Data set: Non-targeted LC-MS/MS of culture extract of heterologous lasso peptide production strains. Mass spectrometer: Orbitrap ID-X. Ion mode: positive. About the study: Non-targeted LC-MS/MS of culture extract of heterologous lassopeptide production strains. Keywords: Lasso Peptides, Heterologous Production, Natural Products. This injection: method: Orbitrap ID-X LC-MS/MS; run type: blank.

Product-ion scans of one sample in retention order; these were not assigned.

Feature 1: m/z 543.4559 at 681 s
major, above 10% of base peak: 89.059 90.063 91.064 133.086 134.089 135.090 328.204 329.207 330.210. minor, below 10%: 87.044 92.067 136.093 177.112 178.115 179.117 240.152 285.181 327.201.

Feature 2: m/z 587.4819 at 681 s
major, above 10% of base peak: 89.059 90.062 91.063 133.085 134.089 135.090 372.231 373.234 374.236. minor, below 10%: 87.043 92.067 136.093 177.112 178.115 179.116 221.138 285.180 371.228.

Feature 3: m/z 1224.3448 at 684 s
major, above 10% of base peak: 149.045 285.011 286.011 287.009 299.063 300.064 301.061 355.071 356.072 357.069 358.068 359.029 360.029 361.028 371.102 429.092 430.090 431.088.

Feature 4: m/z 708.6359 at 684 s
major, above 10% of base peak: 89.061 133.088 177.115 327.208 495.276 551.340 607.403 708.643. minor, below 10%: 87.045 109.103 195.126 221.141 239.154 283.181 327.161 383.146 439.214 663.466.

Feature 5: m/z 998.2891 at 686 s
major, above 10% of base peak: 149.045 223.064 225.043 268.978 281.052 285.010 286.010 299.062 300.062 341.018 355.070 356.070 359.028 360.029 371.101 372.103 429.089 430.090.

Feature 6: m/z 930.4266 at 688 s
major, above 10% of base peak: 119.085 120.089 650.215 651.218 690.246 691.249 769.296 809.329 887.374. minor, below 10%: 259.170 377.057 571.165 572.168 573.170 649.211 768.293 808.323 886.371.

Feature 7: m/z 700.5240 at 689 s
major, above 10% of base peak: 87.045 89.061 133.088 177.115 311.301 459.289. minor, below 10%: 95.087 145.959 205.110 215.936 253.295 283.181 347.899 487.286.

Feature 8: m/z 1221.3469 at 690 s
major, above 10% of base peak: 149.044 225.043 268.978 281.051 285.010 299.062 300.063 341.018 355.070 356.070 357.068 359.028 360.029 361.027 371.102 429.090 430.090 431.089.

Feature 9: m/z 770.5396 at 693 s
major, above 10% of base peak: 479.274 535.336 591.400 647.462. minor, below 10%: 124.087 283.265.

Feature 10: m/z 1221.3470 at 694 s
major, above 10% of base peak: 149.044 225.042 268.978 281.051 285.010 286.010 299.062 300.062 341.018 355.069 356.070 357.068 359.028 360.028 361.026 371.101 429.089 431.088.

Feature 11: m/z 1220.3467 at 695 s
major, above 10% of base peak: 149.045 225.043 268.979 281.052 285.010 299.062 341.018 355.070 359.028 371.101 429.089. minor, below 10%: 167.055 221.084 223.064 239.095 344.976 415.038 445.120.

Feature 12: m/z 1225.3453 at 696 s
major, above 10% of base peak: 149.045 281.052 285.010 286.010 287.009 299.062 300.064 301.060 355.070 356.071 357.068 358.069 359.028 360.029 361.027 362.027 432.089 559.518.

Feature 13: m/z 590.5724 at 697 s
major, above 10% of base peak: 89.060 133.086 195.123. minor, below 10%: 101.060 107.070 119.070 151.096 177.112 211.118 323.245.

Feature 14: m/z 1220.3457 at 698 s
major, above 10% of base peak: 149.044 225.042 268.978 281.051 285.010 299.062 300.062 341.018 355.069 356.070 357.067 359.028 360.028 361.026 371.101 429.089 430.089 431.088.

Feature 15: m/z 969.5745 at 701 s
major, above 10% of base peak: 645.346 659.362 901.585. minor, below 10%: 405.138.

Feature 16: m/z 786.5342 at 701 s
major, above 10% of base peak: 124.086 439.204 495.265 551.328 607.390 663.452. minor, below 10%: 89.059 133.086 383.142.

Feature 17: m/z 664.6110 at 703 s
major, above 10% of base peak: 89.059 133.086 177.112 283.176 439.204 440.208 495.266 496.269 552.332 608.395. minor, below 10%: 81.070 87.044 95.085 195.122 239.149 383.142 384.145 551.328.

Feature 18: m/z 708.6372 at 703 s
major, above 10% of base peak: 89.061 133.088 177.115 327.208 439.213 495.276 551.340 607.404 663.468 708.646. minor, below 10%: 81.071 87.045 95.087 109.102 221.141 239.152 283.181 383.149.

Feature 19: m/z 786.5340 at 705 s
major, above 10% of base peak: 124.087 439.204 495.266 551.328 607.391 663.452. minor, below 10%: 363.171 383.142 495.347.

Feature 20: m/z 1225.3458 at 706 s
major, above 10% of base peak: 149.045 281.052 285.010 286.011 287.008 299.062 300.063 301.060 355.070 356.071 357.068 358.068 359.028 360.029 361.026 371.102 430.090 431.088.

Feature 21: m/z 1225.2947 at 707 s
major, above 10% of base peak: 299.062 355.070 356.070 357.068 361.026 1225.300. minor, below 10%: 149.044 281.051 285.010 286.010 287.008 300.063 301.060 358.068 359.027 360.029 430.090 431.087.

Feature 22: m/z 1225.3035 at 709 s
major, above 10% of base peak: 285.010 299.062 355.070 356.071 357.068 358.068 361.026 1225.297. minor, below 10%: 149.045 281.051 286.010 287.008 300.063 301.060 359.028 360.028 373.099 431.088.

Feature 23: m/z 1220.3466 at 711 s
major, above 10% of base peak: 149.045 225.043 268.979 281.051 285.010 299.062 341.018 355.069 359.028 371.101 429.088. minor, below 10%: 221.084 223.064 239.095 324.986 344.976 415.037 445.120.

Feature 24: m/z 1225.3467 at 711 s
major, above 10% of base peak: 149.045 281.051 285.010 286.011 287.008 299.062 300.063 301.060 355.070 356.071 357.068 358.068 359.028 360.029 361.026 430.090 431.089 432.088.

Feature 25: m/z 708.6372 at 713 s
major, above 10% of base peak: 89.061 133.088 177.115 327.208 439.212 495.275 551.340 607.405 663.467. minor, below 10%: 81.071 87.045 109.102 195.125 239.154 283.181 383.150 497.281 708.644.

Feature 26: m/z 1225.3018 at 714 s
major, above 10% of base peak: 285.010 355.070 356.070 357.068 361.027 1225.299. minor, below 10%: 149.044 225.043 286.010 287.008 299.062 300.063 301.060 358.068 359.028 360.029 430.090 431.088.

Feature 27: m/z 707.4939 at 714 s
major, above 10% of base peak: 496.278 552.343 707.504. minor, below 10%: 89.061 112.014 112.024 146.993 384.150 439.212 440.215 495.274 551.336 607.401 608.405 664.471.

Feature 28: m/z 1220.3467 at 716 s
major, above 10% of base peak: 149.045 225.043 268.979 281.051 285.010 299.062 341.018 355.069 359.028 371.101 429.089. minor, below 10%: 167.055 221.084 223.064 239.095 324.987 415.036 445.120.

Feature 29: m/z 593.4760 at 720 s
major, above 10% of base peak: 309.328 310.312 327.339 593.479. minor, below 10%: 89.060 282.281.

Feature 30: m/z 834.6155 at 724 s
major, above 10% of base peak: 89.060 133.087 134.090 177.113 635.389 636.397. minor, below 10%: 90.064 117.092 148.998 221.140 285.040 314.192 426.750 499.063.

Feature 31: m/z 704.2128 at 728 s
major, above 10% of base peak: 89.061 91.059 133.088 149.048 223.068 285.016 287.014 299.069 301.066 355.077 356.078 357.076 359.036 360.036 361.034 371.109 373.107 431.097.

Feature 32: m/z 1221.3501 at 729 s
major, above 10% of base peak: 149.045 225.043 268.979 281.052 285.010 299.062 300.063 341.018 355.070 356.070 357.068 359.028 360.028 361.026 371.102 429.090 430.090 431.087.

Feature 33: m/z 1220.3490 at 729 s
major, above 10% of base peak: 149.045 225.043 268.979 281.052 285.010 299.062 341.018 355.070 359.028 371.102 429.089. minor, below 10%: 167.056 221.085 223.064 324.987 344.976 415.037 445.120.

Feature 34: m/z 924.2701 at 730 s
major, above 10% of base peak: 149.045 223.064 268.979 281.052 285.010 299.062 341.018 355.070 359.029 371.102 429.089. minor, below 10%: 167.056 221.085 225.043 297.083 373.081 415.038 445.120.

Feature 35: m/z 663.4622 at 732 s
major, above 10% of base peak: 383.142 439.204 495.266 551.328 607.391 663.464. minor, below 10%: 327.079.

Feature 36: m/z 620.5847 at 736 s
major, above 10% of base peak: 89.060 133.086 239.149. minor, below 10%: 87.044 151.096 177.112 195.123 620.580.

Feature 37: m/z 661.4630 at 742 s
major, above 10% of base peak: 89.059 133.085 295.225 299.258 593.475. minor, below 10%: 81.070 90.063 91.064 95.085 109.101 134.089 135.091 177.111 279.262 285.243 460.282 461.285 462.288.

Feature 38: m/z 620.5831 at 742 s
major, above 10% of base peak: 89.059 133.086 239.149. minor, below 10%: 151.096 177.112 195.123 620.582.

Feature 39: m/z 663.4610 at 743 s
major, above 10% of base peak: 383.141 439.203 495.265 551.328 607.390 663.463. minor, below 10%: 81.070 327.078 595.481.

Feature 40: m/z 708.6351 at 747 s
major, above 10% of base peak: 87.045 89.061 117.093 133.088 177.115 327.207 439.213 495.276 551.340 607.404 663.465. minor, below 10%: 81.071 85.102 95.087 221.141 239.152 383.149 473.320.

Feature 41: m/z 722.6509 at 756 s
major, above 10% of base peak: 89.061 133.088 177.115 255.237 327.207 398.286. minor, below 10%: 87.045 97.928 117.092 164.057 283.179 397.281.

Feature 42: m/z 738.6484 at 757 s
major, above 10% of base peak: 89.061 457.386. minor, below 10%: 100.090 133.088 177.114 371.235.

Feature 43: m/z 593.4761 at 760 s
major, above 10% of base peak: 89.059 295.224 299.258 309.326 310.310 327.336 593.475. minor, below 10%: 81.069 95.085 133.085 195.123 239.149 240.151 281.209 282.279 310.353 313.274 321.240.

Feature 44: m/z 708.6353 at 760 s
major, above 10% of base peak: 87.045 89.061 117.093 133.088 177.115 327.208 439.212 495.275 551.340 607.403 663.467. minor, below 10%: 81.071 85.102 151.099 195.126 221.141 239.153 383.148.

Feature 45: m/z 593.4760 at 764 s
major, above 10% of base peak: 89.059 133.086 239.149 295.225 299.259 309.327 310.311 327.337 593.477. minor, below 10%: 81.070 95.085 109.100 240.153 281.210 282.279 309.241 313.274 338.343.

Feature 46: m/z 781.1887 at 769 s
major, above 10% of base peak: 357.068 781.187. minor, below 10%: 225.062 283.048 285.010 287.008 299.062 300.060 301.062 302.061 355.071 356.071 358.069 359.068 361.028 362.028 373.101 431.086.

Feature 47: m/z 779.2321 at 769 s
major, above 10% of base peak: 149.045 223.064 282.054 285.011 286.011 287.009 299.063 300.064 301.061 355.071 356.072 357.069 358.070 359.030 360.030 361.028 373.100 432.090.

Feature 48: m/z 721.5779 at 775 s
major, above 10% of base peak: 397.283. minor, below 10%: 89.061 347.300 397.221.

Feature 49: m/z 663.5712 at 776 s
major, above 10% of base peak: 383.142 439.204 495.266 551.329 607.391 663.573. minor, below 10%: 81.070 327.078.

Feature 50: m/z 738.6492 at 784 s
major, above 10% of base peak: 89.055 89.062 133.089 177.116 371.238 457.388. minor, below 10%: 87.045 109.139 239.155 283.184 327.208 457.311.

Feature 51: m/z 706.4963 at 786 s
major, above 10% of base peak: 439.213 495.276 551.340 607.404 663.467. minor, below 10%: 383.149 495.150 495.189.

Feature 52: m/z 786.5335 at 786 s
major, above 10% of base peak: 124.088 439.209 495.271 551.335 607.398 663.461. minor, below 10%: 383.145.

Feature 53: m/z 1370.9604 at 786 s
major, above 10% of base peak: 439.204 495.266 551.328 607.391 663.453 664.456 708.511. minor, below 10%: 327.078 383.141 440.207 496.269 497.272 552.332 553.335 608.394 609.397 665.459.

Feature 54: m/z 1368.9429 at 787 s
major, above 10% of base peak: 439.203 495.265 551.328 607.390 663.452. minor, below 10%: 327.078 383.141.

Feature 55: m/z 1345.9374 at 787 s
major, above 10% of base peak: 439.204 440.207 441.210 495.266 496.269 497.272 498.275 551.328 552.332 553.335 607.391 608.394 609.397 610.400 663.453 664.457 665.460 666.463.

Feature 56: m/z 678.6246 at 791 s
major, above 10% of base peak: 89.059 133.086 177.112 283.176. minor, below 10%: 87.044 117.091 195.123 239.149 241.217 255.232 283.265 634.489.

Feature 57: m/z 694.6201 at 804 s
major, above 10% of base peak: 89.059 133.086 177.112 327.202 694.618. minor, below 10%: 87.044 117.090 195.123 221.139 239.149 283.175 439.200 495.267 607.391.

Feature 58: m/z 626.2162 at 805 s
major, above 10% of base peak: 91.058 149.045 223.064 225.044 268.979 281.052 285.011 299.063 341.019 355.070 359.029 371.102 429.089. minor, below 10%: 89.060 167.056 227.023 297.084 445.121.

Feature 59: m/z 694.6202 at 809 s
major, above 10% of base peak: 89.059 133.086 177.112 327.201. minor, below 10%: 87.044 117.091 195.122 221.138 239.149 283.175 495.267 694.616.

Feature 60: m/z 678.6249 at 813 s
major, above 10% of base peak: 89.059 133.086 177.112 283.176. minor, below 10%: 87.044 195.122 239.149 678.621.

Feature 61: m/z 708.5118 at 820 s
major, above 10% of base peak: 495.275 551.339 607.403 663.467. minor, below 10%: 89.061 345.168 401.233 439.212 551.188 551.234 607.287 663.264 708.508.

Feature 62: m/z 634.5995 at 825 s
major, above 10% of base peak: 89.059 133.086 239.149. minor, below 10%: 87.044 109.101 151.097 177.112 195.123 197.191 226.952.

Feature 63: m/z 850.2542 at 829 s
major, above 10% of base peak: 149.045 223.064 268.979 281.052 285.010 299.062 341.018 355.069 359.028 371.101 429.088. minor, below 10%: 91.057 167.056 221.085 225.043 297.083 415.037 445.119.
